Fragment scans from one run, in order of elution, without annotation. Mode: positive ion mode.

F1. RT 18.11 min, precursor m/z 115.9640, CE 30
53.5693 (403)
57.4293 (379)
69.3019 (999)
97.4247 (560)
97.9802 (545)

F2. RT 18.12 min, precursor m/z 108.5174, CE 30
61.6398 (918)
76.7537 (999)
78.6360 (808)
84.7490 (921)

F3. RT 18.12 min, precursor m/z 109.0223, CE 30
62.2250 (895)
66.8621 (875)
68.3049 (811)
70.0588 (996)
107.1482 (999)

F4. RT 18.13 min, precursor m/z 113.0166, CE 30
50.1022 (431)
69.8051 (698)
81.0005 (476)
97.4240 (999)
98.6720 (457)

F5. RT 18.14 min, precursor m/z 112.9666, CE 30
51.9293 (316)
52.7013 (280)
55.5468 (315)
63.3148 (328)
63.3914 (305)
68.1801 (999)
68.1840 (832)
86.2930 (373)
97.4222 (721)
97.4276 (416)

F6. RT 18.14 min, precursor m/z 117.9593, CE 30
59.6373 (927)
70.6086 (919)
75.6300 (836)
77.5156 (949)
79.6756 (999)
107.8528 (823)

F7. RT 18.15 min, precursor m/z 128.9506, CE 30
58.3611 (485)
60.8446 (479)
70.0445 (999)
70.6525 (517)
84.1559 (680)

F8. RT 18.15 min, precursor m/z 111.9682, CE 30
54.4468 (413)
61.4216 (448)
67.1563 (431)
69.5718 (999)
72.8360 (456)
75.2411 (492)
93.4182 (471)
97.4254 (552)

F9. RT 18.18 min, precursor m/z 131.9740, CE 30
70.0171 (237)
88.0043 (999)
97.0093 (955)
98.0072 (409)
111.0205 (213)
112.9653 (136)
113.9638 (153)
115.9640 (334)

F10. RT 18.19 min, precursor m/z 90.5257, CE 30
55.0422 (21)
55.0549 (28)
55.9350 (23)
57.9354 (243)
59.9308 (41)
65.0390 (29)
72.0812 (63)
72.9376 (109)
73.9381 (26)
74.9381 (42)
78.9991 (25)
84.9458 (60)
87.0042 (100)
88.0043 (999)
89.0020 (139)

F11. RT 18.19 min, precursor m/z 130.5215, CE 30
50.0201 (624)
50.1027 (675)
63.1516 (626)
65.2506 (648)
88.0048 (999)
89.8274 (623)
97.0098 (978)
99.5127 (683)
116.7013 (731)

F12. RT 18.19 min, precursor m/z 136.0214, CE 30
66.2946 (210)
66.7963 (213)
85.7365 (225)
85.8557 (248)
136.0218 (999)

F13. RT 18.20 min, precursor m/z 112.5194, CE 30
50.3666 (642)
55.9135 (675)
58.7804 (681)
65.6248 (937)
69.7574 (689)
70.1135 (999)
75.4879 (697)
77.3777 (714)
97.4253 (900)

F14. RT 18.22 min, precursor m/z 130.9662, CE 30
74.9495 (389)
88.0043 (995)
97.0097 (999)
111.0200 (454)

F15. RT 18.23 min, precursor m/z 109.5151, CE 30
50.9526 (519)
57.5007 (499)
69.4424 (979)
97.4240 (999)

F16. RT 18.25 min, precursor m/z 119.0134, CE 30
54.2905 (545)
58.2559 (599)
58.2839 (605)
63.9386 (549)
69.8043 (999)
77.7642 (625)
97.4227 (624)
115.5206 (530)

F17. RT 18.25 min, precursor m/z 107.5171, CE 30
53.4917 (475)
55.2058 (437)
60.2280 (446)
69.1786 (999)
71.5562 (493)
80.8113 (441)
92.7175 (506)
97.4261 (837)

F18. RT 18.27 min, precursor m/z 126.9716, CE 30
52.1481 (844)
52.9897 (774)
70.5942 (999)

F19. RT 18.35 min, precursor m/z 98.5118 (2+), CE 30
55.0549 (192)
56.9429 (276)
57.9354 (893)
70.0657 (215)
72.9375 (674)
79.0546 (239)
81.0701 (999)
87.0041 (810)
88.0045 (317)
90.9478 (349)
96.0094 (181)
97.0097 (298)
113.9637 (751)
115.9641 (161)
116.9719 (190)
116.9946 (124)
131.9744 (321)
154.9897 (143)

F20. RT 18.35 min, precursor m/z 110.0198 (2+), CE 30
58.8041 (649)
64.7693 (665)
65.1255 (684)
69.6312 (999)
71.2132 (659)
73.4854 (656)
77.6305 (724)
85.6673 (564)
90.3511 (618)
93.9715 (744)
96.4937 (859)
97.4225 (759)
97.4281 (640)
140.3569 (739)

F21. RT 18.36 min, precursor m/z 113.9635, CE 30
70.1869 (999)
94.1003 (844)
94.9685 (791)
97.4245 (987)

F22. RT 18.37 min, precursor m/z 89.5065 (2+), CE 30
55.9350 (49)
61.0290 (81)
72.9375 (256)
77.9990 (58)
87.0041 (828)
87.5058 (44)
88.0042 (47)
96.0092 (158)
97.0096 (38)
98.5119 (220)
108.9582 (133)
110.0198 (35)
112.9667 (35)
113.9636 (999)
115.9638 (82)
116.9717 (36)
131.9741 (619)
154.9901 (142)

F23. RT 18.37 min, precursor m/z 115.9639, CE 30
50.5499 (831)
56.6103 (824)
59.2402 (958)
60.3765 (810)
64.3725 (999)
71.9115 (882)
75.0444 (795)
86.4874 (938)

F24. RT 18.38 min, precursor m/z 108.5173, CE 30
70.0426 (999)
76.4317 (485)
79.5683 (453)

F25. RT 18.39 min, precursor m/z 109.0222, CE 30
54.0138 (861)
88.0482 (970)
90.9064 (964)
101.0731 (999)

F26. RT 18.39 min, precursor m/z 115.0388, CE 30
56.8694 (915)
58.3992 (999)
65.4141 (959)
86.5273 (894)
95.9934 (912)
111.4376 (818)

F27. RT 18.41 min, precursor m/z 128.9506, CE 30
69.5697 (999)
97.4228 (640)
105.2844 (482)
108.0977 (452)

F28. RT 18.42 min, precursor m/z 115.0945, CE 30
55.9480 (907)
62.0782 (874)
63.9529 (893)
73.1212 (943)
77.3088 (830)
97.4258 (999)
102.3107 (934)

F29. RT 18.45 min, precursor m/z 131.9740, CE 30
73.0481 (839)
74.8769 (832)
97.0099 (999)
127.9872 (966)

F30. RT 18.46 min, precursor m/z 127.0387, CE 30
57.6329 (727)
70.7697 (999)
118.5589 (742)
123.7532 (771)

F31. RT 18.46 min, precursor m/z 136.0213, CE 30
50.3249 (355)
51.1251 (344)
70.9242 (431)
90.8937 (328)
97.4235 (509)
126.6000 (373)
136.0215 (999)

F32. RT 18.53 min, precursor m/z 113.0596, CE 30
64.8718 (860)
100.5175 (999)

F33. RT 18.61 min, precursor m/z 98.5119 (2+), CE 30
55.0549 (148)
55.9348 (111)
56.9428 (237)
57.9355 (339)
70.0656 (293)
72.9377 (400)
79.0545 (262)
81.0701 (999)
87.0040 (538)
88.0042 (165)
90.9477 (149)
96.0093 (120)
97.0096 (245)
113.9634 (484)
115.9639 (187)
116.9726 (107)
131.9741 (318)
154.9897 (146)

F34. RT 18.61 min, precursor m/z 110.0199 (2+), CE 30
69.6320 (999)
137.0583 (888)

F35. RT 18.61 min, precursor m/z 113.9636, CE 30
58.7764 (724)
70.0022 (863)
82.0492 (748)
91.8182 (697)
97.4241 (999)
103.9852 (731)

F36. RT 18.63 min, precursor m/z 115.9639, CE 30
63.5512 (639)
69.9241 (566)
70.2934 (999)
70.8508 (628)

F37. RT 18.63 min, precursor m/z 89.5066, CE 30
55.9350 (45)
61.0290 (206)
71.9407 (27)
72.0812 (39)
72.9376 (275)
74.9979 (29)
77.9991 (49)
87.0041 (999)
88.0042 (38)

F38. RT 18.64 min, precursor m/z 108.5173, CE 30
64.4320 (975)
70.0482 (999)

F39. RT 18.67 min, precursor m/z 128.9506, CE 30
62.7039 (567)
66.1285 (496)
69.5715 (999)
93.0201 (598)
97.4235 (786)

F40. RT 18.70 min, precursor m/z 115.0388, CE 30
57.7894 (999)
99.3431 (977)

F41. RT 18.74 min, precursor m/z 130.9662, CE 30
50.0853 (824)
66.7246 (928)
70.4811 (999)
117.5796 (871)
120.2448 (918)

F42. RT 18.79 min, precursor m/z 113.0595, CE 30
54.9025 (975)
76.9378 (999)

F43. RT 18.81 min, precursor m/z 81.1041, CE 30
53.0393 (94)
54.0346 (16)
56.9653 (108)
62.9902 (18)
79.0546 (198)
81.1042 (999)

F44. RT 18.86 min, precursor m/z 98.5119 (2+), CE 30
53.0395 (82)
55.0548 (158)
56.9428 (138)
57.0341 (83)
57.9355 (200)
70.0657 (172)
71.0496 (114)
72.9376 (221)
79.0546 (296)
81.0701 (999)
87.0041 (403)
88.0042 (152)
90.9478 (155)
97.0090 (71)
98.5121 (100)
113.9636 (326)
115.9642 (89)
131.9742 (231)

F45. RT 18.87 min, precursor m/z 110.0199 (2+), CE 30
50.2028 (634)
69.6321 (999)
73.1008 (561)
131.1734 (639)
147.2376 (663)

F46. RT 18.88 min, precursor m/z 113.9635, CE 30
55.5801 (593)
70.0009 (769)
97.4238 (999)

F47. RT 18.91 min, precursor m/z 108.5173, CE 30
66.4346 (706)
68.4321 (702)
70.0131 (778)
70.0165 (999)
78.5099 (739)
97.6273 (738)
101.9737 (637)

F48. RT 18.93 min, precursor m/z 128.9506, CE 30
52.4259 (563)
56.4749 (552)
69.5709 (999)
78.9796 (581)
97.4261 (687)
101.2679 (514)
111.4745 (591)

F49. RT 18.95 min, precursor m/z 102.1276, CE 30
50.0098 (929)
73.6620 (999)
79.4365 (930)

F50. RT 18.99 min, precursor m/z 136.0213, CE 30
54.1122 (345)
56.4415 (242)
72.4772 (324)
75.3448 (248)
101.9950 (296)
136.0219 (999)

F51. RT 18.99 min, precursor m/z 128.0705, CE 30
87.5944 (999)
103.4564 (864)

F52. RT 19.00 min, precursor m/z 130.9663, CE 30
97.5030 (867)
97.9323 (926)
99.3762 (999)
112.9288 (887)

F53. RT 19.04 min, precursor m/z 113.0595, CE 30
62.9818 (589)
64.7283 (675)
97.4243 (999)

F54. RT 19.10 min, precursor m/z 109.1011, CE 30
59.3491 (976)
68.8689 (937)
88.7669 (999)
97.4243 (994)

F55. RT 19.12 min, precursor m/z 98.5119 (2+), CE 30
53.0392 (83)
55.0549 (121)
56.9428 (64)
57.0340 (62)
57.9354 (195)
70.0656 (195)
71.0496 (93)
72.9376 (266)
79.0546 (259)
81.0702 (999)
87.0043 (321)
88.0043 (95)
90.9478 (85)
97.0095 (128)
98.5122 (96)
113.9637 (340)
115.9643 (60)
131.9743 (137)

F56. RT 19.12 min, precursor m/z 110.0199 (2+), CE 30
97.3067 (817)
97.4233 (999)
100.6099 (849)
104.3843 (742)
219.9857 (766)

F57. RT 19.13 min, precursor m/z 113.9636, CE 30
52.4079 (351)
64.5739 (394)
65.1225 (368)
69.6307 (999)
89.3601 (371)
97.4216 (408)
97.4270 (429)

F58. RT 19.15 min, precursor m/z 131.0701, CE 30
67.1258 (860)
69.1583 (999)
110.7653 (902)
112.4058 (814)

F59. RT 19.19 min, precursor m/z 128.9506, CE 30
59.5505 (441)
69.5685 (999)
87.9737 (479)
88.5173 (459)
102.2701 (481)
112.9538 (499)

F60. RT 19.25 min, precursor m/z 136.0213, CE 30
70.7633 (499)
85.9523 (326)
87.6911 (347)
99.8004 (339)
106.5076 (328)
136.0215 (999)

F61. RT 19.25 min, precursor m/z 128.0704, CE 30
70.6096 (999)

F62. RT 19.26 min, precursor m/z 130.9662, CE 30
69.8172 (737)
69.8205 (999)
87.9421 (646)
113.6597 (576)
121.6582 (599)

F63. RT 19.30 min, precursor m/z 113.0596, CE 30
58.1217 (929)
65.3379 (898)
98.8797 (839)
109.0957 (999)

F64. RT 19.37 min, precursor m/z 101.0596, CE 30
78.8576 (999)

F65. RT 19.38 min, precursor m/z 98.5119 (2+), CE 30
53.0392 (123)
55.0549 (169)
56.9429 (83)
57.9354 (179)
70.0263 (92)
70.0656 (140)
71.0495 (115)
72.9376 (256)
79.0545 (238)
81.0702 (999)
87.0042 (347)
88.0044 (121)
90.9475 (101)
97.0095 (80)
113.9637 (205)
115.9641 (74)
131.9742 (187)
132.0902 (68)

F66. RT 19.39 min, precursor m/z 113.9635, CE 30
52.4580 (831)
112.0374 (999)

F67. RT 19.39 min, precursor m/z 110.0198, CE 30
53.4938 (773)
89.5747 (999)

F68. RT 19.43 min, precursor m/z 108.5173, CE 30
50.6502 (866)
59.1007 (999)
70.5651 (879)
80.9889 (931)
84.6075 (913)
100.8365 (919)

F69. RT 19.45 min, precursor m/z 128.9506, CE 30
56.1047 (862)
63.6017 (867)
66.4814 (928)
111.3871 (999)

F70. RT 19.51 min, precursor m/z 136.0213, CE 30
66.7434 (299)
70.3416 (433)
136.0216 (999)

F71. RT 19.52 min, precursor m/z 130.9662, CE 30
53.3678 (457)
69.8187 (999)
78.2064 (506)
83.9187 (494)
97.4247 (758)
112.9769 (524)
115.2829 (500)

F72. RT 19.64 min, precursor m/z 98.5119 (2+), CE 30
53.0392 (77)
55.0548 (142)
56.9427 (152)
57.0340 (71)
57.9353 (200)
70.0250 (72)
70.0657 (151)
71.0499 (104)
72.9377 (375)
79.0545 (303)
81.0701 (999)
87.0042 (334)
88.0045 (107)
90.9478 (89)
97.0094 (166)
113.9633 (321)
115.9642 (62)
131.9743 (211)

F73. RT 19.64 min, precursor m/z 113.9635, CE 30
50.9716 (999)
57.0342 (776)
59.0164 (895)
65.0428 (913)
70.0386 (768)
77.9050 (820)
79.1133 (706)
89.9672 (763)
100.1233 (760)
110.1226 (805)
110.9452 (845)

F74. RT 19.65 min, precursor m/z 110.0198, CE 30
72.9039 (923)
97.4251 (995)
105.6795 (999)

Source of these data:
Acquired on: Thermo Scientific Q Exactive Plus
Accession: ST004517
